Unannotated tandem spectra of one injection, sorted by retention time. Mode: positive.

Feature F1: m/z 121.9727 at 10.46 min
large [25-100%]: [121.969]
small [0-5%]: [121.570, 122.062]

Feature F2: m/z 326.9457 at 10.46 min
large [25-100%]: [90.981, 158.965]
medium [5-25%]: [261.897]
small [0-5%]: [187.130]

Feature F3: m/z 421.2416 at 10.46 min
large [25-100%]: [80.954, 90.975, 158.965, 216.931, 226.953, 392.254, 419.274]
medium [5-25%]: [244.033, 286.106, 286.981]

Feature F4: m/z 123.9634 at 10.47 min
large [25-100%]: [82.064, 107.065]

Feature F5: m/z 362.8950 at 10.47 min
large [25-100%]: [90.981, 158.967, 226.954]

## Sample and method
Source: Homo sapiens
MS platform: impact
Method: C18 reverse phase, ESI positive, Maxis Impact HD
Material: feces
Extract: ethanol-water (9:1)
Time: day 18
Clinical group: healthy
Title: Malawi Legume Study
Accession: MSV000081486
